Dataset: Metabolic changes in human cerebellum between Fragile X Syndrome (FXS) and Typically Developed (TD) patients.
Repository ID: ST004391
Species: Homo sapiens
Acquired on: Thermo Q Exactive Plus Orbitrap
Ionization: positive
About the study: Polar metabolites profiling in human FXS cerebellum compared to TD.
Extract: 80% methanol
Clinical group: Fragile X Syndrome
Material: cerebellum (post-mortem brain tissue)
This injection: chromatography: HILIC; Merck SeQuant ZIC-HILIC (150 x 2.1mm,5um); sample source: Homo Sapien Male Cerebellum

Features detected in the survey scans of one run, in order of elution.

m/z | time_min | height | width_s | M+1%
192.138 | 3.03 | 2.7e4 | 19 | -
188.139 | 3.03 | 2.5e4 | 12 | -
353.121 | 3.03 | 2.3e4 | 7 | -
753.518 | 3.03 | 2.3e4 | 12 | -
206.083 | 3.03 | 2.2e4 | 15 | -
144.066 | 3.06 | 9.7e4 | 35 | -
266.121 | 3.06 | 6.0e4 | 44 | -
198.058 | 3.06 | 4.3e4 | 9 | -
227.175 | 3.06 | 3.8e4 | 29 | -
140.082 | 3.06 | 2.6e4 | 44 | -
142.142 | 3.06 | 2.5e4 | 19 | -
334.173 | 3.06 | 2.1e4 | 28 | -
147.065 | 3.06 | 1.7e4 | 9 | -
124.059 | 3.08 | 2.3e5 | 4 | -
310.176 | 3.08 | 9.5e4 | 45 | -
211.119 | 3.08 | 4.1e4 | 10 | -
119.090 | 3.08 | 3.6e4 | 94 | -
172.112 | 3.08 | 2.8e4 | 53 | -
127.087 | 3.10 | 2.0e5 | 15 | -
214.119 | 3.10 | 5.5e4 | 15 | -
160.901 | 3.10 | 2.1e4 | 10 | -
107.967 | 3.10 | 2.1e4 | 16 | -
98.060 | 3.10 | 1.9e4 | 16 | -
215.154 | 3.13 | 1.2e5 | 22 | -
201.123 | 3.13 | 5.2e4 | 22 | -
251.054 | 3.13 | 3.5e4 | 113 | -
758.220 | 3.13 | 3.4e4 | 78 | -
377.229 | 3.13 | 3.0e4 | 19 | -
344.227 | 3.13 | 2.4e4 | 26 | -
96.064 | 3.13 | 2.2e4 | 7 | -
200.165 | 3.13 | 2.1e4 | 20 | -
209.154 | 3.13 | 1.7e4 | 6 | -
190.050 | 3.15 | 1.1e5 | 26 | -
144.102 | 3.15 | 3.2e4 | 83 | -
98.985 | 3.15 | 2.5e4 | 61 | -
123.051 | 3.18 | 2.7e5 | 10 | -
79.022 | 3.18 | 1.2e5 | 13 | -
123.048 | 3.18 | 6.3e4 | 13 | -
123.063 | 3.18 | 4.6e4 | 12 | -
908.862 | 3.18 | 4.4e4 | 83 | -
200.201 | 3.18 | 3.4e4 | 107 | -
204.069 | 3.18 | 3.3e4 | 29 | -
556.442 | 3.18 | 3.2e4 | 83 | -
265.104 | 3.18 | 3.2e4 | 34 | -
219.186 | 3.18 | 1.9e4 | 13 | -
136.022 | 3.20 | 2.7e5 | 220 | -
80.050 | 3.20 | 1.3e5 | 16 | -
708.485 | 3.20 | 1.0e5 | 191 | -
164.082 | 3.20 | 6.9e4 | 12 | -
96.045 | 3.20 | 6.6e4 | 20 | -
174.112 | 3.20 | 3.3e4 | 64 | -
286.212 | 3.20 | 3.1e4 | 59 | -
79.042 | 3.20 | 3.0e4 | 130 | -
796.738 | 3.20 | 2.9e4 | 16 | -
218.175 | 3.20 | 2.5e4 | 18 | -
297.242 | 3.20 | 2.4e4 | 20 | -
640.587 | 3.20 | 2.2e4 | 15 | -
119.061 | 3.23 | 9.1e4 | 10 | -
796.540 | 3.23 | 2.9e4 | 39 | -
200.237 | 3.23 | 2.8e4 | 97 | -
322.176 | 3.23 | 2.7e4 | 22 | -
162.907 | 3.23 | 2.5e4 | 12 | -
300.202 | 3.23 | 2.4e4 | 16 | -
696.649 | 3.25 | 4.2e4 | 124 | -
112.018 | 3.25 | 3.9e4 | 85 | -
852.799 | 3.25 | 3.3e4 | 91 | -
392.287 | 3.25 | 2.7e4 | 23 | -
138.055 | 3.25 | 2.6e4 | 10 | -
193.095 | 3.25 | 2.1e4 | 9 | -
314.180 | 3.25 | 2.1e4 | 29 | -
154.050 | 3.27 | 1.7e5 | 13 | -
264.085 | 3.27 | 4.0e4 | 105 | -
880.830 | 3.27 | 4.0e4 | 47 | -
186.222 | 3.27 | 3.8e4 | 116 | -
258.170 | 3.27 | 3.1e4 | 66 | -
186.149 | 3.27 | 3.1e4 | 25 | -
352.153 | 3.27 | 2.7e4 | 9 | -
180.159 | 3.27 | 2.3e4 | 13 | -
610.576 | 3.27 | 2.2e4 | 19 | -
178.123 | 3.30 | 2.3e5 | 75 | 16
136.039 | 3.30 | 2.0e5 | 13 | -
177.066 | 3.30 | 1.0e5 | 12 | -
429.279 | 3.30 | 7.0e4 | 136 | -
123.069 | 3.30 | 5.6e4 | 10 | -
235.119 | 3.30 | 3.5e4 | 19 | -
154.134 | 3.30 | 3.4e4 | 50 | -
97.040 | 3.30 | 3.1e4 | 18 | -
134.064 | 3.30 | 2.7e4 | 54 | -
219.174 | 3.30 | 2.6e4 | 39 | -
256.175 | 3.30 | 2.6e4 | 37 | -
164.107 | 3.30 | 2.2e4 | 13 | -
313.122 | 3.30 | 1.9e4 | 13 | -
130.086 | 3.32 | 8.0e4 | 54 | -
668.618 | 3.32 | 4.1e4 | 119 | -
152.107 | 3.32 | 3.0e4 | 66 | -
150.091 | 3.32 | 2.4e4 | 20 | -
231.134 | 3.32 | 2.1e4 | 12 | -
267.134 | 3.35 | 1.7e5 | 59 | -
167.093 | 3.35 | 8.4e4 | 16 | -
150.078 | 3.35 | 3.4e4 | 13 | -
